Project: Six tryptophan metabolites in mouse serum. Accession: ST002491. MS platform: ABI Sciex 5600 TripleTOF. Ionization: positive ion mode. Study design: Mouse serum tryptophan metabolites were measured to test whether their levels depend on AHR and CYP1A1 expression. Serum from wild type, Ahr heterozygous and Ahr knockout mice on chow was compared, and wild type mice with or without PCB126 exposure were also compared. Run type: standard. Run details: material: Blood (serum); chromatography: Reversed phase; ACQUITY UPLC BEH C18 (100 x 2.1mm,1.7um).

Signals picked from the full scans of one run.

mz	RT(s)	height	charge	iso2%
185.080	575	3.9e1	-	-
316.178	578	1.0e2	-	-
481.262	578	9.2e1	-	-
137.097	578	3.2e1	-	-
211.095	580	6.0e1	-	-
240.092	580	4.9e1	-	-
121.064	580	3.5e1	-	-
191.939	583	4.1e1	-	-
223.132	583	4.0e1	-	-
760.583	585	1.7e2	-	-
253.104	585	1.7e2	-	-
358.200	585	1.4e2	-	-
237.147	585	9.0e1	-	-
536.163	585	8.9e1	-	-
313.905	585	8.8e1	-	-
370.835	585	7.4e1	-	-
165.090	585	7.1e1	-	-
332.208	585	7.0e1	-	-
303.114	585	6.1e1	-	-
521.344	585	5.9e1	-	-
351.097	585	5.5e1	-	-
321.128	585	4.0e1	-	-
262.857	588	7.8e1	-	-
239.125	588	6.8e1	-	-
207.100	588	5.3e1	-	-
243.884	591	1.2e2	-	-
123.096	591	9.3e1	-	-
227.125	591	8.7e1	-	-
199.133	591	7.4e1	-	-
331.884	591	7.1e1	-	-
249.110	591	6.4e1	-	-
67.022	591	5.8e1	-	-
102.091	591	5.3e1	-	-
179.069	591	4.4e1	-	-
436.342	593	2.5e2	-	-
161.096	593	2.5e2	-	-
275.162	593	2.2e2	-	-
209.116	593	1.8e2	-	-
131.967	593	1.7e2	-	-
72.937	593	1.7e2	-	-
181.081	593	1.6e2	-	-
279.092	593	1.5e2	-	-
55.005	593	1.2e2	-	-
183.100	593	1.1e2	-	-
393.210	593	9.5e1	-	-
134.081	593	9.1e1	-	-
98.997	593	8.3e1	-	-
157.964	593	7.9e1	-	-
70.991	593	6.2e1	-	-
88.075	593	5.9e1	-	-
383.203	596	6.3e1	-	-
199.169	596	6.1e1	-	-
389.251	598	5.6e2	1	-
219.172	598	7.1e1	-	-
307.190	598	5.8e1	-	-
499.204	601	2.8e2	-	-
62.866	601	1.6e2	-	-
212.881	601	1.6e2	-	-
279.156	601	1.6e2	-	-
125.962	601	1.5e2	-	-
295.151	601	1.4e2	-	-
275.890	601	1.4e2	-	-
223.169	601	1.2e2	-	-
77.343	601	1.2e2	-	-
138.978	601	1.2e2	-	-
237.147	601	1.1e2	-	-
83.940	601	1.0e2	-	-
356.279	601	8.7e1	-	-
94.964	601	4.5e1	-	-
191.128	604	5.6e2	-	-
327.074	604	3.0e2	-	-
262.049	604	2.8e2	-	-
73.028	604	1.9e2	-	-
156.965	604	1.8e2	-	-
358.198	604	1.4e2	-	-
253.909	604	1.2e2	-	-
371.316	604	1.2e2	-	-
502.291	604	1.1e2	-	-
335.156	604	1.1e2	-	-
193.121	604	9.6e1	-	-
56.156	604	8.3e1	-	-
183.074	604	7.2e1	-	-
332.093	604	7.0e1	-	-
155.107	604	6.7e1	-	-
281.133	604	5.6e1	-	-
313.142	606	2.9e2	-	-
329.157	606	1.7e2	-	-
366.139	606	1.6e2	-	-
336.130	606	1.5e2	-	-
179.105	606	9.8e1	-	-
125.985	606	9.7e1	-	-
437.232	606	9.0e1	-	-
292.106	606	7.9e1	-	-
61.007	606	6.2e1	-	-
425.169	614	3.8e2	1	-
363.075	614	1.6e2	-	-
808.585	617	3.0e2	-	-
290.859	617	5.3e1	-	-
219.898	617	4.9e1	-	-
72.081	617	4.2e1	-	-
84.497	617	4.1e1	-	-
229.141	619	2.1e2	-	-
520.338	619	2.0e2	-	-
139.111	619	1.8e2	-	-
355.106	619	1.8e2	-	-
193.160	619	1.7e2	-	-
481.263	619	9.4e1	-	-
199.095	619	8.4e1	-	-
79.996	619	7.7e1	-	-
392.286	622	2.5e2	-	-
237.110	622	1.7e2	-	-
348.887	622	1.6e2	-	-
371.102	622	1.4e2	-	-
235.166	622	1.4e2	-	-
273.166	622	1.1e2	-	-
209.943	622	8.2e1	-	-
233.079	627	8.1e1	-	-
236.162	629	7.2e2	-	-
126.959	629	2.7e2	-	-
285.128	629	2.5e2	-	-
303.886	629	2.0e2	-	-
145.929	629	1.9e2	-	-
351.182	629	1.4e2	-	-
125.987	629	1.3e2	-	-
151.112	629	1.3e2	-	-
205.087	629	9.3e1	-	-
139.986	629	9.3e1	-	-
387.298	629	9.3e1	-	-
417.165	629	8.5e1	-	-
153.091	629	5.8e1	-	-
214.179	632	1.8e2	-	-
309.128	632	1.7e2	-	-
356.280	632	1.2e2	-	-
195.138	632	1.2e2	-	-
314.145	632	1.2e2	-	-
207.136	632	1.2e2	-	-
252.159	632	9.5e1	-	-
307.187	632	7.3e1	-	-
177.055	632	6.7e1	-	-
393.210	635	1.1e2	-	-
243.884	635	1.1e2	-	-
153.127	635	9.0e1	-	-
267.119	635	8.7e1	-	-
177.088	635	7.5e1	-	-
812.614	637	1.9e2	-	-
250.176	637	1.7e2	-	-
809.579	637	1.2e2	-	-
234.098	637	1.1e2	-	-
199.170	637	7.2e1	-	-
197.080	637	7.1e1	-	-
333.123	640	3.1e2	-	-
191.129	640	2.0e2	-	-
61.039	640	1.9e2	-	-
361.232	640	1.8e2	-	-
301.076	640	1.6e2	-	-
341.155	640	1.4e2	-	-
293.854	640	1.4e2	-	-
323.148	640	1.3e2	-	-
157.084	640	9.3e1	-	-
77.342	640	7.6e1	-	-
521.340	640	7.5e1	-	-
249.110	640	7.3e1	-	-
103.955	640	6.7e1	-	-
383.202	642	4.5e1	-	-
315.176	645	1.5e2	-	-
258.886	645	1.4e2	-	-
256.080	645	9.4e1	-	-
142.964	645	8.6e1	-	-
67.022	645	7.1e1	-	-
277.107	645	6.7e1	-	-
155.106	645	4.8e1	-	-
273.163	648	7.3e1	-	-
137.963	648	4.6e1	-	-
227.125	650	4.6e2	-	-
393.296	650	1.3e2	-	-
375.177	650	6.6e1	-	-
290.859	650	5.8e1	-	-
77.999	650	5.5e1	-	-
233.077	650	3.5e1	-	-
291.156	653	7.5e1	-	-
335.155	653	5.2e1	-	-
74.060	653	3.2e1	-	-
412.781	655	1.3e2	-	-
279.093	655	1.2e2	-	-
293.136	655	1.2e2	-	-
367.207	655	1.1e2	-	-
181.084	655	1.0e2	-	-
136.061	655	5.9e1	-	-
265.103	655	5.6e1	-	-
263.160	655	4.5e1	-	-
370.834	655	4.4e1	-	-
261.111	658	3.7e2	-	-
253.178	658	1.1e2	-	-
499.209	658	8.3e1	-	-
56.050	658	7.1e1	-	-
235.169	658	7.0e1	-	-
157.085	658	5.9e1	-	-
69.044	658	4.4e1	-	-
536.163	661	1.4e2	-	-
110.960	661	1.3e2	-	-
